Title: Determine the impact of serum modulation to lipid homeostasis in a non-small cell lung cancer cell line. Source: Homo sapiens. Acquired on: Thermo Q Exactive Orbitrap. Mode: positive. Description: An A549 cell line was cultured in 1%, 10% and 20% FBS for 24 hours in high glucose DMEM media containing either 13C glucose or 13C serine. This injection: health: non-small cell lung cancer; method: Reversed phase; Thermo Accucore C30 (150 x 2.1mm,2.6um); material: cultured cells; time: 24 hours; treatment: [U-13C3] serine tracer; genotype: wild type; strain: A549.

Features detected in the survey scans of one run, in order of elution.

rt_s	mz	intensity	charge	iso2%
1049	730.057	2.5e5	-	-
1049	544.456	2.5e5	-	-
1049	596.166	1.7e5	-	-
1049	761.217	1.4e5	-	-
1049	759.334	9.8e4	-	-
1050	813.494	4.2e5	-	-
1050	859.602	3.9e5	-	-
1050	772.573	3.6e5	-	-
1050	1092.809	1.9e5	-	-
1050	1094.792	1.8e5	2	-
1050	704.211	1.6e5	-	-
1050	778.228	1.5e5	-	-
1050	219.195	1.1e5	-	-
1050	742.025	4.9e5	-	-
1050	524.529	3.9e5	-	-
1050	821.584	3.2e5	-	-
1050	1082.318	1.8e5	2	-
1050	1083.298	1.7e5	2	-
1050	661.525	1.6e5	-	-
1050	556.172	1.4e5	-	-
1050	424.361	1.2e5	-	-
1050	357.065	8.1e4	-	-
1051	1096.809	6.4e5	2	-
1051	507.525	4.0e5	-	-
1051	1271.058	3.5e5	1	-
1051	729.056	2.8e5	-	-
1051	1105.818	2.5e5	1	-
1051	741.047	2.4e5	-	-
1051	714.504	2.0e5	-	-
1051	1249.075	2.0e5	1	-
1051	338.216	1.8e5	-	-
1051	695.459	1.5e5	-	-
1051	716.511	1.2e5	-	-
1051	1275.090	6.2e5	1	41
1051	542.540	5.6e5	-	-
1051	271.311	4.0e5	-	-
1051	794.259	3.0e5	-	-
1051	813.283	2.2e5	-	-
1051	1093.309	2.1e5	-	-
1051	267.171	2.1e5	-	-
1051	812.290	1.9e5	-	-
1051	732.340	1.5e5	-	-
1051	1094.823	1.3e5	-	-
1052	1110.318	5.3e5	-	-
1052	760.625	4.5e5	1	-
1052	772.512	4.1e5	-	-
1052	1107.297	2.6e5	2	-
1052	1038.804	2.4e5	-	-
1052	737.636	2.0e5	-	-
1052	512.414	2.0e5	-	-
1052	338.143	1.3e5	-	-
1052	1096.305	4.5e5	1	-
1052	970.650	3.6e5	-	-
1052	245.245	3.4e5	-	-
1052	729.557	3.2e5	-	-
1052	884.614	2.5e5	1	-
1052	1149.786	1.9e5	2	-
1052	878.573	1.5e5	-	-
1052	732.023	1.1e5	-	-
1052	1141.795	9.7e4	-	-
1053	811.286	6.3e5	-	-
1053	812.491	5.0e5	-	-
1053	839.511	4.2e5	-	-
1053	758.283	3.4e5	-	-
1053	745.046	2.9e5	-	-
1053	740.044	2.5e5	-	-
1053	594.483	8.5e4	-	-
1054	888.627	2.4e5	-	-
1054	1095.829	2.1e5	-	-
1054	678.504	1.5e5	-	-
1054	851.249	1.4e5	-	-
1054	343.294	1.1e5	-	-
1054	528.373	9.5e4	-	-
1054	1133.314	4.4e5	-	-
1054	1110.819	4.0e5	-	-
1054	1121.811	3.3e5	-	-
1054	786.502	2.4e5	-	-
1054	623.502	2.4e5	1	-
1054	816.503	2.3e5	-	-
1054	1194.815	1.1e5	-	-
1055	522.596	6.4e5	1	-
1055	536.502	2.4e5	-	-
1055	971.653	2.3e5	-	-
1055	525.272	2.2e5	-	-
1055	715.545	1.9e5	-	-
1055	518.492	1.7e5	-	-
1055	732.301	1.7e5	-	-
1055	244.279	1.7e5	-	-
1055	733.082	1.4e5	-	-
1055	438.304	1.2e5	-	-
1055	367.268	1.2e5	-	-
1055	904.587	2.6e5	-	-
1055	1111.321	2.4e5	-	-
1055	839.628	2.2e5	-	-
1055	759.335	1.9e5	-	-
1055	849.630	1.6e5	-	-
1055	372.318	1.4e5	-	-
1055	245.249	1.1e5	-	-
1055	688.198	1.1e5	-	-
1055	752.572	9.2e4	-	-
